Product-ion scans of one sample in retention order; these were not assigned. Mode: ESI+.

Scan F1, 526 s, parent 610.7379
[
117.0916   737
119.0712   693
175.1360   619
389.2523   707
411.2472   958
447.2634   732
505.3325   914
581.3195   737
608.3896   791
610.7337   10000
]

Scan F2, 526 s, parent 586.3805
[
175.1342   2053
389.2527   1234
395.2559   1311
424.2613   1070
447.2971   1379
461.2729   1060
505.3346   1263
551.3027   1359
577.8650   1080
586.3773   10000
]

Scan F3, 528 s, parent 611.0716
[
103.0404   482
115.0770   614
117.0924   637
221.1444   532
476.7876   573
528.3372   605
567.3431   478
594.3524   532
608.7085   519
611.0686   10000
]

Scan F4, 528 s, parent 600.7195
[
133.0878   1711
177.1200   2147
313.2072   2094
349.1863   1531
353.2082   1158
389.2538   3062
411.2430   1328
440.2863   1531
505.3436   1445
600.7186   10000
]

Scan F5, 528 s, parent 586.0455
[
103.0420   1781
117.0923   1025
233.1779   1241
319.1345   1025
351.2341   1017
389.2496   1064
407.2326   1827
447.2950   1195
505.3397   1334
586.0436   10000
]

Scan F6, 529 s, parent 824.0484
[
99.0803   332
103.0400   308
115.0765   277
117.0905   459
157.1031   253
175.1353   398
389.2597   263
521.2999   279
811.5222   304
824.0478   10000
]

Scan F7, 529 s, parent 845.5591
[
117.0921   331
133.0883   299
175.1351   490
389.2484   250
447.2993   235
505.3443   231
507.2835   314
624.3693   239
796.5228   233
845.5580   10000
]

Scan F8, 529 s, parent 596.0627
[
389.2549   953
393.2149   615
418.2493   502
447.2964   916
477.3051   585
505.3444   882
593.3671   723
593.7143   581
594.3663   573
596.0592   10000
]

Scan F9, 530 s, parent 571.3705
[
87.0442   835
117.0934   980
158.9649   1154
322.8666   812
375.2512   865
389.2549   1238
391.1964   1071
446.2787   858
454.2995   911
571.3679   10000
]

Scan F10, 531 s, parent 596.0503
[
117.0877   997
175.1338   972
184.8900   1718
349.1773   1048
431.2602   1350
447.2914   1266
466.2594   964
505.3207   1701
581.3445   1434
596.0503   10000
]

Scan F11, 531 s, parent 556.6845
[
115.0721   1736
117.0904   2659
175.1321   2107
222.9071   1970
289.1176   1997
313.1968   2659
331.2093   1418
380.2482   1515
389.2494   3582
556.6826   10000
]

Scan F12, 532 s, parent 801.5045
[
103.0375   136
115.0701   130
117.0871   163
131.0689   132
233.1685   137
419.2043   158
772.5006   152
773.0007   135
781.8142   209
801.5035   10000
]

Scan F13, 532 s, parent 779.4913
[
87.0430   141
103.0352   186
117.0884   355
175.1291   146
433.2305   138
447.2833   164
607.3364   144
718.1207   138
750.4933   138
779.4918   10000
]

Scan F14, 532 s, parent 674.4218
[
117.0914   575
393.1974   648
447.2796   601
615.0652   869
641.4175   635
670.9374   968
671.4407   1773
671.7399   746
671.9477   754
674.4212   10000
]

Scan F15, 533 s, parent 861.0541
[
117.0875   547
186.1166   560
563.3547   435
595.3518   483
653.3818   385
769.4645   394
779.4792   337
781.8406   343
859.5221   1304
861.0516   10000
]

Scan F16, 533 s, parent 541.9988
[
117.0899   1611
283.2538   1289
284.2849   1504
303.1362   1265
347.1935   1110
395.7426   1504
429.2756   1504
506.3261   1110
540.2808   1241
541.9977   10000
]

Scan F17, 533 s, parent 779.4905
[
117.0885   298
175.1271   201
331.2002   167
375.1906   190
491.2748   139
505.3196   146
724.4324   142
750.4888   330
750.9843   192
779.4913   10000
]

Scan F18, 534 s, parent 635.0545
[
103.0396   1229
133.0809   1239
157.1144   1259
175.1267   1686
374.2084   1496
381.2109   1397
439.2544   1289
449.2574   1378
615.3692   1318
635.0552   10000
]

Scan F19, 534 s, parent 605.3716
[
99.0787   1524
124.0774   887
361.2148   956
377.1741   836
387.2135   1026
490.2995   867
584.0159   936
586.3672   1165
603.4426   867
605.3680   10000
]

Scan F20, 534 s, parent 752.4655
[
87.0443   763
108.0842   786
115.0736   624
117.0877   869
389.2032   825
449.2654   646
693.7709   663
749.4458   825
750.4691   718
752.4657   10000
]

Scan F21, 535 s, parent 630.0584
[
117.0889   1009
389.2000   705
389.2393   834
419.2513   592
447.2332   612
447.2746   1383
605.6938   740
627.7007   997
628.3728   732
630.0566   10000
]

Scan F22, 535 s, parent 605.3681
[
87.0407   1280
175.1303   1318
233.1682   1140
313.1873   953
389.2415   1673
435.2015   1271
447.2780   1289
463.2711   1122
586.0320   1075
605.3690   10000
]

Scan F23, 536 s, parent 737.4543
[
117.0883   794
133.0786   972
157.1141   657
678.4318   652
699.4532   1428
699.9554   1114
700.4492   1584
735.1052   995
735.4626   3217
737.4559   10000
]

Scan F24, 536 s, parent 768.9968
[
157.1180   3997
175.1273   5957
375.1797   4504
491.2575   4434
665.3873   4019
723.1109   4573
723.7776   3926
766.7965   5356
767.1325   10000
767.4693   6025
]

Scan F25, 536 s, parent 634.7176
[
117.0881   2290
389.2400   2681
447.2756   2719
448.2816   1732
462.2640   2327
549.3214   1884
607.3674   2011
611.3436   1947
631.0671   1808
634.7169   10000
]

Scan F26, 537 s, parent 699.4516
[
117.0875   162
233.1670   147
255.1486   112
313.1874   100
387.2262   80
389.2368   175
447.2727   109
505.3179   113
563.3543   114
699.4512   10000
]

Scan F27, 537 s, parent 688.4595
[
117.0872   9575
175.1267   4241
313.1876   4070
331.1963   3367
389.2366   8921
447.2771   9941
505.3139   10000
563.3582   6113
621.3904   5093
679.4366   5444
]

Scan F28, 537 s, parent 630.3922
[
108.0833   609
131.0700   576
144.0757   767
349.1747   725
389.2331   733
393.1919   563
447.2638   700
495.2561   572
553.2977   646
630.3906   10000
]

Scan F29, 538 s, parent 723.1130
[
117.0832   555
157.1146   1070
166.0850   585
177.1045   546
188.0986   616
455.2567   559
535.3155   555
720.9572   603
721.4645   2779
723.1127   10000
]

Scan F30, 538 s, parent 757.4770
[
117.0875   353
175.1276   236
371.2220   198
389.2009   219
389.2364   323
447.2743   227
563.3232   203
728.4720   353
728.9705   296
757.4771   10000
]

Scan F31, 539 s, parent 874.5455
[
117.0869   375
157.0959   526
157.1174   414
158.0753   396
175.1252   398
176.1297   323
186.1189   286
262.1946   331
681.3835   284
874.5460   10000
]

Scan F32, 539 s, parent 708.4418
[
115.0736   521
117.0878   743
157.1175   617
648.7489   495
660.0712   506
670.4401   872
670.9342   547
671.4324   743
706.4478   1830
708.4393   10000
]

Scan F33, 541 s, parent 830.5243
[
157.1168   201
175.1324   329
331.2037   182
389.2413   315
447.2837   181
477.2497   187
593.3293   209
622.3947   224
651.3781   236
830.5242   10000
]

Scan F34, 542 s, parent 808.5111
[
87.0402   235
103.0338   248
115.0768   234
117.0872   525
175.1283   319
186.1229   216
607.3502   284
665.3777   284
806.4854   227
808.5112   10000
]

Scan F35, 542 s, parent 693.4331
[
157.1171   502
166.0799   370
389.2280   438
407.2141   367
447.2813   392
461.2618   457
505.3170   438
563.3594   367
564.3531   367
693.4307   10000
]

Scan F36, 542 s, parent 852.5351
[
103.0357   381
108.0812   342
115.0708   295
117.0855   616
157.1013   321
157.1243   326
313.1829   316
637.3554   365
824.0292   448
852.5338   10000
]

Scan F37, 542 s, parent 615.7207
[
117.0884   1074
133.0833   836
329.2329   1406
349.1753   771
389.2366   949
447.2728   1103
506.3119   807
563.3638   724
592.3687   735
615.7189   10000
]

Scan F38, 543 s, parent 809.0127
[
87.0435   143
117.0880   220
389.2385   269
433.2226   148
447.2870   204
491.2656   191
563.3586   126
723.4247   194
779.5120   152
809.0120   10000
]

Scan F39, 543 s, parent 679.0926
[
89.0569   357
99.0775   524
115.0736   404
117.0893   548
133.0829   502
261.1273   398
331.1995   382
676.4017   406
677.4481   428
679.0885   10000
]

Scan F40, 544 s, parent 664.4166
[
103.0370   588
117.0872   551
133.0831   415
382.1974   441
389.2193   426
389.2365   515
644.3896   470
661.7419   394
662.4218   522
664.4161   10000
]

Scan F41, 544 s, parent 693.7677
[
133.0846   667
175.1283   471
371.2290   484
389.2355   609
447.2750   616
505.3237   583
622.3704   488
671.3713   525
691.4296   552
693.7640   10000
]

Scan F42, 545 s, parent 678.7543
[
99.0792   373
117.0881   717
133.0805   577
391.2181   365
447.2711   480
484.2873   446
505.3154   436
525.2673   381
676.4013   512
678.7534   10000
]

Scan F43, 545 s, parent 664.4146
[
117.0861   973
133.0840   322
175.1270   421
389.2378   384
447.2715   444
505.3027   518
661.3985   792
661.7245   432
662.0604   375
664.4136   10000
]

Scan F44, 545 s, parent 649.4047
[
117.0890   727
133.0811   997
175.1255   650
349.1674   557
391.2132   609
637.3928   605
646.7260   634
647.0551   864
647.3848   892
649.4030   10000
]

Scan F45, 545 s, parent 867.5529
[
117.0856   444
180.0984   294
233.1644   403
273.1789   391
551.3265   297
621.3978   311
797.9658   363
864.8576   375
865.5316   505
867.5547   10000
]

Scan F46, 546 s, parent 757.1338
[
117.0864   504
144.0805   365
188.0942   353
210.1074   556
393.2065   362
418.7512   391
433.2399   397
567.3096   376
755.1344   562
757.1344   10000
]

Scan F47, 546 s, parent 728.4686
[
117.0862   333
186.1174   154
233.1664   156
389.2349   148
447.2735   237
621.3903   207
679.4387   118
680.4313   111
725.4288   136
728.4670   10000
]

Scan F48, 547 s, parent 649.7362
[
108.0820   384
115.0720   492
133.0818   506
175.1285   610
177.1048   414
433.2580   411
448.2527   421
647.0474   647
647.3906   469
649.7318   10000
]

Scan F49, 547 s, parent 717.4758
[
117.0864   8122
175.1250   5728
313.1870   3490
331.1961   5031
389.2361   9833
447.2744   10000
505.3172   7719
563.3527   6646
621.3920   5102
679.4309   5313
]

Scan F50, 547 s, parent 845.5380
[
115.0709   298
117.0865   256
157.1145   272
175.1254   263
186.1203   221
233.1654   226
447.2737   295
449.2572   239
842.1915   264
845.5353   10000
]

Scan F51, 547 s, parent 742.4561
[
117.0893   483
133.0834   314
188.0903   391
233.1662   346
331.1989   387
433.2489   294
563.3530   405
623.3691   318
739.4351   413
742.4542   10000
]

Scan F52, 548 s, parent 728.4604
[
117.0853   210
175.1266   90
389.2294   143
447.2716   163
505.3131   255
563.3479   125
564.3478   119
621.3871   115
679.4235   103
728.4607   10000
]

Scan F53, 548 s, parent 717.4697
[
117.0861   5376
175.1256   3286
331.1929   3657
389.2309   7749
447.2706   10000
448.2758   2605
505.3093   7217
563.3482   6128
621.3879   4824
679.4283   2744
]

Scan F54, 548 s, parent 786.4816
[
99.0768   213
117.0848   262
505.2754   167
563.3112   181
621.3903   189
742.1123   182
742.4478   210
757.9800   174
758.4869   207
786.4816   10000
]

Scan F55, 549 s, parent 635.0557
[
115.0674   694
117.0866   797
389.2330   570
447.2702   894
477.2737   468
563.3511   629
631.8734   468
632.3679   1091
632.6976   482
635.0520   10000
]

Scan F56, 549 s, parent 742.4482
[
117.0877   445
144.0682   353
157.1144   365
175.1229   400
177.1050   486
188.0959   424
347.1836   492
739.4414   400
740.7666   403
742.4460   10000
]

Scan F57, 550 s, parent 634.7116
[
117.0844   433
389.2274   401
395.2049   362
447.2571   553
631.8700   396
632.1134   651
632.3622   604
632.6127   362
632.8578   358
634.7107   10000
]

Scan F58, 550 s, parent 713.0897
[
117.0847   352
144.0689   375
157.1164   298
175.1225   291
389.2183   319
476.2611   279
621.3757   312
710.0674   278
711.3937   376
713.0894   10000
]

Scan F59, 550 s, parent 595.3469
[
117.0838   769
388.6964   541
447.2628   639
463.2237   623
533.2965   553
563.3364   565
571.3389   541
576.3445   670
576.6851   584
595.3444   10000
]

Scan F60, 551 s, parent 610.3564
[
103.0345   1144
316.6694   1268
331.1864   1089
391.2122   1097
409.2356   1004
447.2646   1424
453.2587   981
487.2902   1432
505.3101   1330
610.3564   10000
]

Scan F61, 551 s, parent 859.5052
[
117.0815   340
233.1589   224
361.1573   166
389.2276   196
419.1966   197
679.4097   190
709.3809   164
835.1552   171
856.4506   173
859.5031   10000
]

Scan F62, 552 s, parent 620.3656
[
117.0820   497
389.2230   568
422.7282   448
447.2635   972
477.9555   487
505.2896   414
539.9644   724
564.3469   429
595.3268   443
620.3641   10000
]

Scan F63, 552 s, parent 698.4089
[
115.0673   355
175.1192   231
177.0983   285
391.2062   239
405.2123   249
505.2852   308
667.3708   233
695.7140   363
696.0523   261
698.4061   10000
]

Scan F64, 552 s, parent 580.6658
[
108.0779   682
186.1087   725
233.1645   901
303.1176   938
303.1492   725
313.1720   720
361.1535   906
390.2214   725
445.2371   730
580.6639   10000
]

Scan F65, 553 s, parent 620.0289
[
81.0656   362
99.0739   375
117.0819   469
315.1578   343
363.1727   472
389.2213   404
447.2556   582
454.2440   373
457.9522   362
620.0274   10000
]

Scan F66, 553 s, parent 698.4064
[
115.0681   295
117.0836   370
133.0785   372
144.0653   242
410.2213   253
449.2395   230
667.3666   254
695.7274   444
696.3994   255
698.4047   10000
]

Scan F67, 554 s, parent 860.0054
[
103.0330   361
157.0894   311
157.1140   454
197.1069   451
651.3418   301
805.8024   343
806.1494   308
831.0043   403
858.4977   406
860.0023   10000
]

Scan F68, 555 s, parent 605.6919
[
117.0844   479
186.1173   443
305.1430   458
371.2091   393
389.2218   529
447.2604   520
505.2974   481
551.2956   424
595.3192   388
605.6896   10000
]

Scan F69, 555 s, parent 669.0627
[
175.1205   356
389.1985   306
425.2283   308
447.2631   423
448.2625   311
505.2924   320
666.3731   638
666.7130   642
667.3562   600
669.0621   10000
]

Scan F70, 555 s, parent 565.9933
[
158.9553   1750
175.1217   1262
331.1835   2388
371.2138   1602
375.1721   2321
376.1732   1628
389.2160   1289
447.2574   2239
477.2283   1587
565.9904   10000
]

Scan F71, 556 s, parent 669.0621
[
99.0746   410
115.0678   550
117.0828   856
133.0759   498
175.1221   414
666.0383   762
666.3725   638
667.0529   445
667.3670   754
669.0605   10000
]

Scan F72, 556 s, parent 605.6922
[
87.0394   531
103.0326   598
175.1218   517
184.8783   464
389.2248   584
447.2610   1276
460.2468   454
505.2980   503
506.3005   556
605.6915   10000
]

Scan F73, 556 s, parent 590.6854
[
117.0837   558
313.1798   409
447.2619   655
503.2849   433
505.2982   579
587.8367   685
588.0806   531
588.3376   674
588.5831   601
590.6835   10000
]

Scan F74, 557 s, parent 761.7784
[
115.0658   271
144.0684   331
166.0776   294
757.4587   597
757.9678   5713
758.4683   5615
758.9680   3376
759.4702   1249
759.9647   281
761.7778   10000
]

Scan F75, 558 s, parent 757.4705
[
117.0846   159
175.1238   108
233.1605   135
389.2268   273
447.2679   150
505.3017   180
563.3390   150
679.4149   101
737.4532   90
757.4709   10000
]

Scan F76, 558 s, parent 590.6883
[
352.2066   638
389.2256   712
447.2654   1269
493.2633   557
505.3036   661
587.8348   796
588.0929   681
588.3406   719
588.8380   522
590.6863   10000
]

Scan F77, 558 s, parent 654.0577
[
115.0691   394
117.0846   858
133.0792   327
419.2306   320
447.2611   462
513.2754   333
609.3406   464
651.3684   503
651.7000   563
654.0568   10000
]

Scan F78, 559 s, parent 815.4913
[
186.1120   211
389.1903   253
447.2606   322
621.3707   226
761.4466   344
761.7906   305
762.1227   362
786.4930   285
787.4935   285
815.4901   10000
]

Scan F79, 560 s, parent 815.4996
[
117.0469   266
117.0869   395
175.1253   447
233.1619   249
389.2328   353
447.2640   291
679.4021   271
786.4998   253
795.4874   290
815.4996   10000
]

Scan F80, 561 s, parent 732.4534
[
144.0727   290
157.1186   235
166.0840   292
233.1637   203
446.2642   207
579.3576   202
678.4171   268
729.4626   318
729.7548   379
732.4524   10000
]

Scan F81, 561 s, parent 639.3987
[
117.0865   354
177.1051   271
349.1753   279
371.2279   307
389.2375   490
487.3079   269
621.3931   403
624.6361   266
636.7052   290
639.3971   10000
]

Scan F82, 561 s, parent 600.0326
[
117.0875   493
361.1654   403
389.2374   902
409.2381   409
419.2027   594
424.2325   554
447.2748   431
563.3494   437
593.3202   437
600.0327   10000
]

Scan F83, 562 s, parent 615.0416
[
133.0810   1404
175.1284   756
186.1127   616
188.1001   603
347.1538   916
392.2307   595
439.2722   603
463.2315   624
613.3673   2397
615.0413   10000
]

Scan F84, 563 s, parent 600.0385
[
158.9605   641
390.2399   646
422.2532   581
453.2668   946
477.2613   618
505.3324   562
525.8326   543
576.3718   571
581.3703   543
600.0390   10000
]

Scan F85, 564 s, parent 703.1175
[
117.0915   247
177.1092   236
349.1795   234
374.7165   199
389.2477   219
419.2460   193
491.3032   182
609.3766   191
654.4147   251
703.1166   10000
]

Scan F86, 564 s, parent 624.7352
[
117.0896   305
374.2243   290
389.2436   402
432.2607   266
447.2841   528
505.3277   312
621.4057   403
622.0169   1619
623.0171   464
624.7346   10000
]

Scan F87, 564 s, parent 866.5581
[
117.0894   312
389.2398   385
447.2861   465
491.3054   252
723.4355   270
810.1727   337
810.5154   710
810.8491   561
831.5511   309
866.5585   10000
]

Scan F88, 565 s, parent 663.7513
[
177.1073   271
375.2331   302
505.3255   452
639.4044   423
639.7425   740
644.0780   363
644.4096   277
661.1654   436
661.4218   269
663.7515   10000
]

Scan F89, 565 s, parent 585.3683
[
117.0906   1883
375.1974   2033
405.2303   864
433.2411   1005
491.2697   834
505.3202   1474
561.6917   1028
563.3696   1020
583.3845   916
585.3674   10000
]

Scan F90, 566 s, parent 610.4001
[
115.0750   398
117.0897   849
175.1304   412
377.2100   334
389.2474   894
424.2643   360
447.2923   671
505.3276   380
563.3621   403
610.3988   10000
]

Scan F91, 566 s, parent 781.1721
[
115.0734   317
390.2469   310
439.2740   292
447.2830   411
505.3257   385
563.3644   290
679.4606   300
726.7943   333
727.4456   428
781.1702   10000
]

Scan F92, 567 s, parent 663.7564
[
103.0406   677
117.0899   764
133.0830   681
447.2922   746
639.4089   621
660.9111   1073
661.6606   707
661.9150   687
661.9516   645
663.7559   10000
]

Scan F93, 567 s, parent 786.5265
[
117.0892   133
175.1295   169
233.1713   137
313.1927   153
389.2447   124
447.2862   319
505.3267   221
563.3665   164
766.1547   136
786.5261   10000
]

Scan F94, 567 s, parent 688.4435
[
117.0885   260
389.2440   170
405.2386   168
437.2271   167
491.3133   172
505.3224   208
549.3338   180
685.7512   184
686.4286   194
688.4433   10000
]

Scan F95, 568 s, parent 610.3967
[
117.0885   250
331.2039   211
389.2456   491
447.2856   441
467.2831   271
505.3250   406
526.8377   229
563.3723   357
607.3829   227
610.3957   10000
]

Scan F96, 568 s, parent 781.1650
[
117.0903   690
233.1716   653
389.2442   858
447.2847   1082
505.3283   702
563.3685   883
621.4069   630
679.4472   912
727.4576   651
781.1663   10000
]

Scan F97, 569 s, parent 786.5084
[
117.0870   150
389.2338   154
447.2744   302
505.3131   185
563.3544   185
621.3925   156
679.4315   142
766.1390   119
766.4766   109
786.5081   10000
]

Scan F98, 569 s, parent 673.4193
[
117.0884   363
133.0819   283
349.1723   233
371.2252   214
433.2639   245
563.3572   220
581.3277   216
670.7427   300
671.9017   212
673.4183   10000
]

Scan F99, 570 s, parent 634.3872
[
117.0889   315
157.1113   308
313.1870   324
380.2278   319
389.2337   301
447.2715   423
467.2807   291
490.2953   328
564.3590   315
634.3866   10000
]

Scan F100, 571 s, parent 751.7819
[
144.0712   239
166.0774   203
388.2234   221
468.2627   211
551.2968   199
697.3994   385
698.0724   216
703.4144   246
749.4480   212
751.7819   10000
]

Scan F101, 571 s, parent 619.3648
[
331.1884   586
389.2315   623
424.2218   478
447.2642   663
505.3035   382
539.9703   392
595.3527   494
595.6950   537
617.1071   433
619.3640   10000
]

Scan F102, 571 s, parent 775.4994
[
117.0844   6135
233.1621   4688
389.2276   7891
390.2309   4581
447.2652   8979
505.3040   10000
563.3398   7796
621.3802   6128
679.4174   5540
751.7867   5290
]

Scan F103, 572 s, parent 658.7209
[
117.0845   197
157.1105   334
175.1209   248
371.2134   237
389.2211   228
447.2591   283
505.2903   281
563.3331   255
653.3653   221
658.7198   10000
]

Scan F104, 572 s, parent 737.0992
[
117.0838   171
133.0778   237
166.0788   167
361.1912   192
403.2222   201
405.2114   200
681.3797   176
682.7225   161
734.7501   228
737.0971   10000
]

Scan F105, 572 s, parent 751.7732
[
115.0664   234
133.0746   297
175.1200   240
188.0893   221
375.2061   228
679.4105   204
697.7347   246
749.4413   265
749.9403   226
751.7723   10000
]

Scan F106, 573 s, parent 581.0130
[
361.1907   332
371.2168   291
389.2251   345
419.2278   374
453.2606   500
477.2642   298
505.2958   502
535.3116   348
579.3109   513
581.0101   10000
]

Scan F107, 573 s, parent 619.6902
[
117.0830   852
380.2097   921
389.2200   631
505.2996   631
600.3598   1042
617.0967   1597
617.3542   1023
617.6135   715
617.8531   707
619.6915   10000
]

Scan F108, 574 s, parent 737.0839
[
117.0812   180
158.0753   196
419.2285   188
425.2166   268
476.2538   209
491.2577   173
683.0522   228
725.3907   204
734.0663   176
737.0846   10000
]

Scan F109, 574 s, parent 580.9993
[
102.0417   532
389.2142   706
409.2250   644
447.2487   767
453.2513   557
505.2908   639
563.3235   557
564.3235   772
579.3033   945
580.9994   10000
]

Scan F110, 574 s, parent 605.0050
[
103.0300   465
388.2084   604
389.2089   489
431.7241   452
433.2007   439
460.2413   510
505.2829   594
580.6647   435
585.3377   580
605.0040   10000
]

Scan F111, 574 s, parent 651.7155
[
117.0823   10000
144.0631   5361
175.1152   5469
305.1256   7598
331.1787   5596
389.2137   8384
447.2518   7192
621.3640   6084
649.3594   5615
649.8568   7168
]

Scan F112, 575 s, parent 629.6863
[
108.0737   325
117.0788   330
361.1815   292
389.2074   347
419.2116   297
447.2426   286
563.3171   270
627.8382   773
628.0856   1186
629.6846   10000
]

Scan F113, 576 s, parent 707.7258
[
117.0814   201
133.0728   219
177.0935   184
410.2166   188
418.2062   176
435.2074   188
463.2377   189
705.0323   250
705.3671   202
707.7250   10000
]

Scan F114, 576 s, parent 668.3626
[
117.0780   372
389.2041   541
445.2261   459
447.2386   434
505.2763   636
621.3446   425
644.0208   740
644.3635   1245
644.6960   454
668.3617   10000
]

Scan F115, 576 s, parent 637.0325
[
133.0727   6104
233.1487   7471
377.1776   5903
389.2083   9927
447.2433   10000
490.2561   7939
563.3116   6128
634.3376   5981
634.6803   6377
635.3389   6724
]

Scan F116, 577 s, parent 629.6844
[
117.0784   274
389.2050   316
410.2097   247
447.2427   408
449.2217   241
505.2816   403
563.3100   301
627.8342   523
628.0858   393
629.6829   10000
]

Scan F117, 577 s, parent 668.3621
[
389.2043   691
410.1924   705
447.2397   760
468.2333   595
533.2780   926
614.6723   1143
644.0253   737
644.3602   1010
649.0179   621
668.3615   10000
]

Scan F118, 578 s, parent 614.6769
[
115.0622   282
175.1151   283
331.1750   208
375.1927   276
389.2085   352
438.2404   231
447.2432   545
505.2771   417
563.3148   417
614.6755   10000
]

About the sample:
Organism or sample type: Mus musculus
Instrument: maXis
Time: day of treatment: d6
Treatment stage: Treatment
Treatment: pHMO in drinking water
Material: feces
Method: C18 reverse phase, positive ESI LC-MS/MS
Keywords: Metabolomics
